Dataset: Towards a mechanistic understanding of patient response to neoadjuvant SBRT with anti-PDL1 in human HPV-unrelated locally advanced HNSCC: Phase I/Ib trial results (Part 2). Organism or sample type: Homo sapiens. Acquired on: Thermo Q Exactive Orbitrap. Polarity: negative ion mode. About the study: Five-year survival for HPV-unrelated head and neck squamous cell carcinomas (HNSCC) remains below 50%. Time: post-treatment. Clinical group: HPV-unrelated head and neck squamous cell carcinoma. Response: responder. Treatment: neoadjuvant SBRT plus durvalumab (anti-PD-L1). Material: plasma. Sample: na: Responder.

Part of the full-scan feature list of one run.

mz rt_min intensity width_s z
592.884 0.73 5.3e4 5 -
468.896 0.73 4.8e4 5 -
472.921 0.73 4.6e4 3 -
602.951 0.73 4.6e4 2 -
349.060 0.73 4.4e4 4 -
902.894 0.73 4.3e4 1 -
588.936 0.73 4.2e4 4 -
656.885 0.73 4.2e4 4 -
728.922 0.73 4.1e4 2 -
574.921 0.73 4.1e4 4 -
742.937 0.73 3.8e4 2 -
458.907 0.73 3.6e4 2 -
806.875 0.73 3.5e4 2 -
376.903 0.73 3.3e4 4 -
510.881 0.73 3.3e4 4 -
727.968 0.73 3.2e4 2 -
656.923 0.73 3.0e4 3 -
554.925 0.73 3.0e4 2 -
363.076 0.73 3.0e4 3 -
769.010 0.73 2.9e4 2 -
588.898 0.73 1.2e5 4 -
670.901 0.73 1.0e5 4 -
496.928 0.73 9.2e4 4 -
738.888 0.73 6.9e4 3 -
632.903 0.73 6.0e4 4 -
520.948 0.73 6.0e4 5 -
834.907 0.73 5.2e4 3 -
390.919 0.73 4.7e4 3 -
618.887 0.73 4.5e4 4 -
360.999 0.73 3.9e4 3 -
700.890 0.73 3.6e4 4 -
281.073 0.73 3.2e4 5 -
444.891 0.73 2.7e4 2 -
132.055 0.73 2.7e4 6 -
414.925 0.74 9.4e4 4 -
714.906 0.74 4.6e4 3 -
216.031 0.74 3.2e4 4 -
724.872 0.74 2.5e4 2 -
250.964 0.74 4.8e4 5 -
820.891 0.74 4.6e4 3 -
284.990 0.74 3.1e4 5 -
406.950 0.74 2.7e4 2 -
128.958 0.75 1.0e5 8 -
264.934 0.75 5.9e4 5 -
536.884 0.75 3.1e4 4 -
352.978 0.75 2.7e4 3 -
790.881 0.76 4.6e4 2 -
256.959 0.76 4.0e4 5 -
804.896 0.76 3.4e4 1 -
668.921 0.76 3.2e4 3 -
420.965 0.76 2.6e4 3 -
182.976 0.76 2.3e4 3 -
324.947 0.76 2.0e4 3 -
249.964 0.76 1.1e5 5 -
217.002 0.76 7.7e4 4 -
722.894 0.76 5.1e4 1 -
776.864 0.76 4.8e4 2 -
600.934 0.76 4.7e4 3 -
736.909 0.76 3.3e4 3 -
616.845 0.76 2.6e4 1 -
642.848 0.76 2.4e4 1 -
345.015 0.76 2.1e4 1 -
240.981 0.76 2.0e4 2 -
316.984 0.77 2.1e5 3 -
490.900 0.77 2.1e5 3 -
234.982 0.77 1.9e5 9 -
504.915 0.77 1.8e5 3 -
572.903 0.77 1.6e5 2 -
558.887 0.77 1.6e5 3 -
424.928 0.77 1.6e5 3 -
436.928 0.77 1.5e5 3 -
452.960 0.77 1.3e5 5 -
640.890 0.77 1.3e5 2 -
626.874 0.77 1.1e5 2 -
331.000 0.77 1.0e5 3 -
248.997 0.77 9.9e4 3 -
518.931 0.77 9.7e4 2 -
450.943 0.77 9.4e4 3 -
506.932 0.77 9.4e4 3 -
694.861 0.77 8.1e4 2 -
708.878 0.77 8.1e4 2 -
382.956 0.77 7.8e4 3 -
586.918 0.77 7.7e4 2 -
173.081 0.77 7.2e4 2 -
654.906 0.77 6.9e4 2 -
492.916 0.77 5.6e4 2 -
612.896 0.77 5.5e4 3 -
598.880 0.77 5.2e4 2 -
680.883 0.77 4.9e4 1 -
274.972 0.77 4.5e4 5 -
460.928 0.77 4.2e4 3 -
386.930 0.77 4.2e4 3 -
480.871 0.77 4.2e4 3 -
464.959 0.77 3.9e4 2 -
666.867 0.77 3.9e4 2 -
346.911 0.77 3.8e4 3 -
263.012 0.77 3.8e4 4 -
532.946 0.77 3.8e4 2 -
548.858 0.77 3.7e4 1 -
304.927 0.77 3.7e4 3 -
